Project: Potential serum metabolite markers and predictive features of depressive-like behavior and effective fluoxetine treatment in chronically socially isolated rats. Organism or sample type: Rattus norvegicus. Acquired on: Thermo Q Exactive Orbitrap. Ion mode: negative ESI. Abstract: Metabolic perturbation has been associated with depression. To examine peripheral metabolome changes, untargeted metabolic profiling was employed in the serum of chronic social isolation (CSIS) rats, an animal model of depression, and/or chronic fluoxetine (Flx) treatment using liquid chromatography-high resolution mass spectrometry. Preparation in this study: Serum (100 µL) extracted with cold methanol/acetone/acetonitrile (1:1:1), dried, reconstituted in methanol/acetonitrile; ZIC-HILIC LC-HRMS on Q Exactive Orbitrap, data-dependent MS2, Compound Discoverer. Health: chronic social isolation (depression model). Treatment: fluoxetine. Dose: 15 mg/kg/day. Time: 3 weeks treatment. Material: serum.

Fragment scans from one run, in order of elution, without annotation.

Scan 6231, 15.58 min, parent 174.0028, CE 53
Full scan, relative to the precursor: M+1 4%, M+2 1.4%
Mass,height
61.9883,100
64.1295,5
89.0254,6
99.0994,4
130.3818,4

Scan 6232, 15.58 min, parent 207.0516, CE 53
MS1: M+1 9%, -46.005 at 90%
Mass,height
55.3079,79
58.4355,75
58.9176,80
59.6589,83
77.8240,93
116.3714,100
153.2907,82

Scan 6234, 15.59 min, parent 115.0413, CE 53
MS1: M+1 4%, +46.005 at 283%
Mass,height
69.4241,93
91.9740,100
101.3516,99
109.5350,84

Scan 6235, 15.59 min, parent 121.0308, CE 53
Mass,height
51.9320,15
56.1403,17
75.2279,19
91.9766,26
121.0308,100

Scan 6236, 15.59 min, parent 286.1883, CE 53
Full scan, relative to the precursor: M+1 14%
Mass,height
50.5016,83
58.3335,71
77.5526,85
105.9297,85
150.0107,93
176.4176,79
181.7585,93
208.2729,87
217.4594,100
279.0791,94

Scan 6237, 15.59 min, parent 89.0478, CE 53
Mass,height
71.0139,100
87.0094,75

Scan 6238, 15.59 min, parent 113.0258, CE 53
Mass,height
68.9958,100
90.9360,15
94.0616,14

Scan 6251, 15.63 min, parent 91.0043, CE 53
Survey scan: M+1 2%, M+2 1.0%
Mass,height
56.3871,84
68.5873,83
76.5532,94
79.8842,100

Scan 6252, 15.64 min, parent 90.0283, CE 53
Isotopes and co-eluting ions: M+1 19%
Mass,height
84.6576,4
90.0285,100

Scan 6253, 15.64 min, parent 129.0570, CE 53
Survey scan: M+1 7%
Mass,height
73.5533,39
84.9436,100
102.0866,33
107.9872,33

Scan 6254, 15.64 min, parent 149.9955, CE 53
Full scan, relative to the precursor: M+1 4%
Mass,height
52.1339,45
56.3623,61
102.8249,61
129.1356,54
136.6441,68
149.9959,100

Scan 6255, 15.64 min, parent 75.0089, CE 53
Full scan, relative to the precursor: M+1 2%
Mass,height
50.1184,10
50.2892,11
51.7574,10
70.1383,11
72.5747,11
75.0090,100

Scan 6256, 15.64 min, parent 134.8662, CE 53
Mass,height
75.0091,21
89.0250,24
91.9754,18
115.0065,13
134.8667,100

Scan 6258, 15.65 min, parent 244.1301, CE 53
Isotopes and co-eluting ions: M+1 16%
Mass,height
136.8312,46
160.1259,50
200.1415,100
244.1307,47

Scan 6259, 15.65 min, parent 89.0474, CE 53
Mass,height
71.0139,100
72.9932,16
87.0093,49

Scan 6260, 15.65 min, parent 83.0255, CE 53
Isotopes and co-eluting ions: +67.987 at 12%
Mass,height
63.5696,34
69.4580,33
83.0257,100

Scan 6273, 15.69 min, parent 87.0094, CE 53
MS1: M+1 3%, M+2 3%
Mass,height
53.1050,23
59.8697,25
60.1146,24
61.0462,22
68.4009,24
87.0093,100

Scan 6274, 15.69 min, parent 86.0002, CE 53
Mass,height
74.0955,28
86.0001,100

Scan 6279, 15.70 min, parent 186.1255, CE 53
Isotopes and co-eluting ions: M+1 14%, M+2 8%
Mass,height
61.0385,40
168.1153,69
170.1016,56
170.1185,55
186.1251,100

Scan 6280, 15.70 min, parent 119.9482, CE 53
Mass,height
61.9883,100
66.9591,24
93.8598,30

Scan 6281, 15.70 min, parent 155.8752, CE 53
Mass,height
51.4986,16
57.9755,100
76.5167,19
85.7870,17
94.1652,18
130.6391,22
155.8750,21

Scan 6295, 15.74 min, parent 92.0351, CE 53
Mass,height
58.1498,9
66.2600,7
92.0352,100

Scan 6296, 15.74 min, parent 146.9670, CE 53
Mass,height
61.9883,100
87.9261,7
89.0247,6
102.9497,5
104.9898,5

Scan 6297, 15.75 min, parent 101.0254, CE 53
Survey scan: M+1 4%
Mass,height
53.9118,44
59.0137,100
73.0296,93
80.0866,55

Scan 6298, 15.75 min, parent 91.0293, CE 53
Mass,height
55.3860,27
56.3368,24
61.0416,25
64.8450,28
64.8652,29
65.5102,27
91.0295,100

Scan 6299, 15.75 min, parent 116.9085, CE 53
Mass,height
54.0190,27
71.0501,42
72.9401,30
99.9267,100

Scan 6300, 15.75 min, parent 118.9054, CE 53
Mass,height
71.5474,79
80.6918,70
83.5679,82
87.3758,100
91.9750,80
99.4962,90
116.9369,83

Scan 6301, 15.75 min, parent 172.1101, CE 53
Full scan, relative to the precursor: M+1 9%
Mass,height
57.0459,18
83.0617,16
99.9270,27
172.1102,100

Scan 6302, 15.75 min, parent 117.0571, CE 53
Mass,height
71.0504,62
73.0297,61
99.9268,100
117.0565,47

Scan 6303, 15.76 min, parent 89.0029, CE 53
Mass,height
71.0140,100
72.9934,16
87.0093,62

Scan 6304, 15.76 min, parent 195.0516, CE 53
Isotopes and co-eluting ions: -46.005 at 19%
Mass,height
63.1382,94
69.1776,82
71.8832,79
74.4002,77
93.0366,88
107.7120,78
156.1154,100
163.3314,93

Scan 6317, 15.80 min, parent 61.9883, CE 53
Mass,height
61.9883,100

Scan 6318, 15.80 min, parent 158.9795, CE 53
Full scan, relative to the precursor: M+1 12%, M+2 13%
Mass,height
71.4989,18
81.5171,18
82.5995,18
102.9898,100
106.2129,18
130.9850,83

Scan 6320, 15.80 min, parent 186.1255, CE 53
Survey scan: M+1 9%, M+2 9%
Mass,height
53.2773,9
57.0294,9
79.8360,11
86.2031,10
89.8069,13
115.0220,31
145.0994,100

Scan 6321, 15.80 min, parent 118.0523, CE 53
Mass,height
56.4120,49
71.2221,45
74.0249,100
109.1417,51

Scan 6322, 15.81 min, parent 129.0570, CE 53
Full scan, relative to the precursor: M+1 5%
Mass,height
55.4026,30
67.9136,31
73.1823,30
85.0666,100
102.9902,53

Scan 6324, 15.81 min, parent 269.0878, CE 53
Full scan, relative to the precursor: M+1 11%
Mass,height
59.5406,76
67.1025,76
74.2053,73
76.8571,84
81.3051,75
85.3325,88
92.2838,72
98.4500,81
102.7350,78
173.5043,100

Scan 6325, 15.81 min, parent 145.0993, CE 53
Mass,height
54.6883,42
65.7587,46
78.7967,39
115.7549,40
129.6140,43
145.1000,100

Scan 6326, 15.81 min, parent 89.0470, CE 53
Mass,height
71.0140,100
87.0093,78

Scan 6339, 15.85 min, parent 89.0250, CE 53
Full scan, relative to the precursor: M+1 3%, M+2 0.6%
Mass,height
71.0139,4
87.0092,1
89.0251,100

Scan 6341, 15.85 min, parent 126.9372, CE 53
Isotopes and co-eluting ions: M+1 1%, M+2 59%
Mass,height
51.1904,24
52.6844,26
53.2179,28
56.3524,28
77.0704,33
82.9466,100
91.9763,45

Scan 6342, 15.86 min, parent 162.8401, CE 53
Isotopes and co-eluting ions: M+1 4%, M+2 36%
Mass,height
56.3163,26
67.3642,35
70.8190,29
91.9758,37
96.2872,35
112.1143,33
162.8404,100

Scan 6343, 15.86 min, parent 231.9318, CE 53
Mass,height
71.9018,76
99.9273,100
195.1527,73
214.2454,87

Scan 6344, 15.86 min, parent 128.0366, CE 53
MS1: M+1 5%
Mass,height
54.0232,57
80.4223,61
128.0372,100

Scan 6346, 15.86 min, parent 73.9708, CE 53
Mass,height
51.4019,91
58.9516,81
69.0162,100

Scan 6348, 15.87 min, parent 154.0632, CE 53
Mass,height
53.8056,37
66.7617,38
93.0465,60
106.6322,47
111.2356,44
130.6559,40
154.0632,100

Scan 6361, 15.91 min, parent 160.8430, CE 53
Mass,height
51.5918,52
60.6555,63
71.7784,67
73.0295,100
125.7448,72

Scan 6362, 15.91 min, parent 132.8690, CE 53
Mass,height
52.3588,16
58.6625,17
66.4988,23
132.8693,100

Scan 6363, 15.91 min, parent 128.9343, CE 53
Mass,height
55.4348,95
64.6165,88
68.6580,90
75.0430,100

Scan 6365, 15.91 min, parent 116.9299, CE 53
Mass,height
59.0134,28
73.0298,63
85.9379,22
99.9269,100
116.9301,79

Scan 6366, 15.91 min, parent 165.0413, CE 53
Mass,height
52.8523,62
57.4438,65
62.6880,64
96.9609,100
117.8834,77
123.5975,81
140.7402,65
153.3010,80

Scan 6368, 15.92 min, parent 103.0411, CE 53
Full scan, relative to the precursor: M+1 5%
Mass,height
68.2513,74
73.7776,89
82.8907,100
86.5442,97

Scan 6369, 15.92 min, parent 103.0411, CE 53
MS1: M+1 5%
Mass,height
63.8127,100

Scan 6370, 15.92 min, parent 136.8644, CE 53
Mass,height
93.0355,100
98.9723,19
128.0637,19
136.8636,34

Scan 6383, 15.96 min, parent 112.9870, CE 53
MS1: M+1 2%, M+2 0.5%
Mass,height
68.9959,100
68.9990,18
85.9606,16
103.9569,14

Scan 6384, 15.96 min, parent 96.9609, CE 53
Mass,height
78.9594,2
79.9577,27
96.9610,100

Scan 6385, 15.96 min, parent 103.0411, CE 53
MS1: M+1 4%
Mass,height
53.0807,35
57.0344,73
59.0137,73
73.0297,74
103.0412,100

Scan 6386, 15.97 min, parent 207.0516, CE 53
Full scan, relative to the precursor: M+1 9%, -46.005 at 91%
Mass,height
51.3855,82
66.8475,80
70.5687,82
77.7125,100
93.2179,82

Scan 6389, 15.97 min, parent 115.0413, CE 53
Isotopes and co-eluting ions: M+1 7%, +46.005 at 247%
Mass,height
50.6768,94
50.8548,78
54.5554,84
78.9164,92
85.0652,98
90.9208,86
110.5967,100

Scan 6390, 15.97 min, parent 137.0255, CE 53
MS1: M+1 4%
Mass,height
65.0604,14
78.0150,12
93.0353,100
98.8567,13
137.0254,16

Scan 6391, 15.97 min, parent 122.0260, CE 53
Mass,height
56.1216,53
60.6317,54
63.5383,63
65.0257,57
65.3913,61
66.6819,56
75.5310,68
86.3922,62
117.7310,63
122.0262,100

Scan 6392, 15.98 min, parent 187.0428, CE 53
Mass,height
88.1191,9
115.0222,39
145.0994,100
170.0948,15
187.0432,23

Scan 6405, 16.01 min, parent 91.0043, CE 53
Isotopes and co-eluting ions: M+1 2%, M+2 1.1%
Mass,height
79.2612,100

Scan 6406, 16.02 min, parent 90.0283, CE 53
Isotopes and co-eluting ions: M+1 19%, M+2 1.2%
Mass,height
61.6247,4
90.0285,100

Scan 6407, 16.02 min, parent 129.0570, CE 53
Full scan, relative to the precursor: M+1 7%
Mass,height
51.6665,39
68.6792,58
80.8094,47
82.5492,48
84.9438,100

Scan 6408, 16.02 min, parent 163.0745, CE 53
Mass,height
72.0344,24
86.0461,16
100.0577,100
145.0510,26
146.9392,11
150.1175,10
155.1324,10
163.0750,60

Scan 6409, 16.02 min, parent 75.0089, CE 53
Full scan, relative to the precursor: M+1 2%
Mass,height
53.3978,10
55.5040,11
58.6671,9
61.6199,10
62.2119,10
73.4378,10
75.0090,100

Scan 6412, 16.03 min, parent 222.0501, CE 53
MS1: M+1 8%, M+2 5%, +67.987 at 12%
Mass,height
64.0487,15
81.0463,28
93.0467,52
154.0639,100
154.0745,22
164.1876,19
219.2202,19

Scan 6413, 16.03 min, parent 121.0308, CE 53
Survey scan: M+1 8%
Mass,height
60.5546,20
70.0074,23
88.2946,20
97.8180,22
121.0311,100

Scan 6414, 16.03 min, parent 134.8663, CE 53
Mass,height
75.0091,100
87.0010,50
91.9742,52
121.8602,52
127.1613,61
134.8666,62

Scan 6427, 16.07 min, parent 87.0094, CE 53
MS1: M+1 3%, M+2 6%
Mass,height
52.7236,20
65.5050,21
68.8869,24
75.5864,21
79.7778,22
81.9408,21
87.0094,100

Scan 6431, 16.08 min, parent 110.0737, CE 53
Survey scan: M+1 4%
Mass,height
74.9813,12
80.0383,35
81.0463,21
110.0738,100

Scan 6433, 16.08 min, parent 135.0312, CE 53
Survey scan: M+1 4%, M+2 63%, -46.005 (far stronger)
Mass,height
70.8789,19
75.0090,100
89.0249,33
126.8831,27
135.0314,49

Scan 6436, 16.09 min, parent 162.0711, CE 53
Mass,height
56.0308,19
71.0374,32
99.0543,73
100.0575,34
162.0719,100

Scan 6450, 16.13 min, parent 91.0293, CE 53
Mass,height
52.0861,20
53.1338,19
55.0413,16
65.5668,18
81.7489,19
91.0292,100

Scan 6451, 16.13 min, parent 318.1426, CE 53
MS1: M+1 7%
Mass,height
52.9265,26
87.9765,31
93.0465,33
100.0578,84
117.0236,34
137.0376,36
154.0632,100
163.0743,65

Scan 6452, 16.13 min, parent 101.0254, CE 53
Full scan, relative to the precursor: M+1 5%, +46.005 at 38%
Mass,height
59.0137,65
61.0895,62
73.0296,100
101.0257,85

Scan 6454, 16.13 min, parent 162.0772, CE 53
Mass,height
57.0555,14
72.0344,26
74.0655,19
85.0428,17
86.0460,25
91.9768,22
99.0542,100
99.0603,37
100.0578,30
144.0480,24

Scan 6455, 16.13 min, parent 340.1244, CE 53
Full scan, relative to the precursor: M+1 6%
Mass,height
93.0467,76
100.0576,85
136.0131,50
136.0230,47
137.0382,51
154.0632,61
163.0754,100
278.9079,49
285.8792,47
340.1212,62

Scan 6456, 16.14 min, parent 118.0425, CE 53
Mass,height
72.0093,33
79.1022,25
91.9741,43
118.0423,100

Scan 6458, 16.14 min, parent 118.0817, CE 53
Mass,height
68.9675,26
74.0248,39
85.9509,29
94.9758,31
116.0808,35
118.0818,100

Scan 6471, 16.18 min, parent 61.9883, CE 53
Mass,height
61.9883,100

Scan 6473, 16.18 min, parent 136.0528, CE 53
Mass,height
54.0389,33
93.0469,53
118.0427,100
127.9540,44
136.0526,41

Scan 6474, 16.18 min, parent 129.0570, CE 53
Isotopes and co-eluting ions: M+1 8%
Mass,height
50.1439,39
61.1144,45
63.3398,51
74.7697,54
85.0665,100
90.4696,55
97.5535,49
125.4286,52

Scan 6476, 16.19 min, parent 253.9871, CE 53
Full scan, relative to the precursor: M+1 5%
Mass,height
52.2831,67
61.9105,83
62.5495,70
85.0289,97
96.6900,83
165.5204,86
213.9370,100

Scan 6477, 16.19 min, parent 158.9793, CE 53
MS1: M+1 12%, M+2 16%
Mass,height
51.7942,35
52.4582,34
68.8740,45
69.2291,38
74.2058,40
102.9899,100
118.5090,43
130.9848,86
155.5564,41

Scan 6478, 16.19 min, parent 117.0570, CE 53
Mass,height
71.0501,36
73.0298,100
84.0196,38
99.9269,100

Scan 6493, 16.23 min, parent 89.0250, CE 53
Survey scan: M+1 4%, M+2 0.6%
Mass,height
71.0140,2
87.0095,2
89.0251,100

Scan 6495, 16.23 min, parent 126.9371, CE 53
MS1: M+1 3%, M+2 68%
Mass,height
60.0820,27
64.2295,29
68.2079,38
72.4654,29
76.6715,28
82.9467,100
89.7491,28
98.4922,32
107.1267,35
116.7390,30

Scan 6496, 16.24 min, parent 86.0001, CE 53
Mass,height
55.6953,43
57.6604,53
65.8223,45
84.4981,54
86.0001,100

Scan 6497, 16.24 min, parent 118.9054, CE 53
Mass,height
59.7556,69
62.2640,86
65.3887,100
83.3345,82
91.9734,100
94.3020,86
98.9041,87
105.0453,81
106.4091,91

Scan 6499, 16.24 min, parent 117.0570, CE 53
Mass,height
58.5649,58
74.0250,100
75.0852,90
80.9931,91
85.4971,71
87.4569,74
96.6604,73
114.4043,85

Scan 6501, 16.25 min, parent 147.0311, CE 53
Mass,height
61.9882,100
87.0091,62
91.9771,57
102.9319,48

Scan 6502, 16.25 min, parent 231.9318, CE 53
Mass,height
62.5879,59
71.6682,54
99.9269,100
108.1398,72
115.3584,68
135.9806,64

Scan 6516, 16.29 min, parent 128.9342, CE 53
Mass,height
56.9326,62
59.0190,74
84.9435,100

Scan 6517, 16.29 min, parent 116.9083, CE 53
Mass,height
71.0504,45
73.0296,62
97.1265,38
99.9269,100
107.9203,34

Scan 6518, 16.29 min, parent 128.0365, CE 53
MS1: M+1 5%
Mass,height
50.4419,35
62.1083,42
68.1876,37
76.1474,36
80.6525,36
81.0088,42
83.0976,35
90.6706,37
109.2419,48
128.0365,100

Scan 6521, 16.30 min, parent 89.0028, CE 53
Mass,height
71.0139,100
87.0091,71

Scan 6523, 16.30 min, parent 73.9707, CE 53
Mass,height
61.6320,100

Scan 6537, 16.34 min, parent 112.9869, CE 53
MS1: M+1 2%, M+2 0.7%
Mass,height
63.6819,17
67.4404,17
68.9959,100
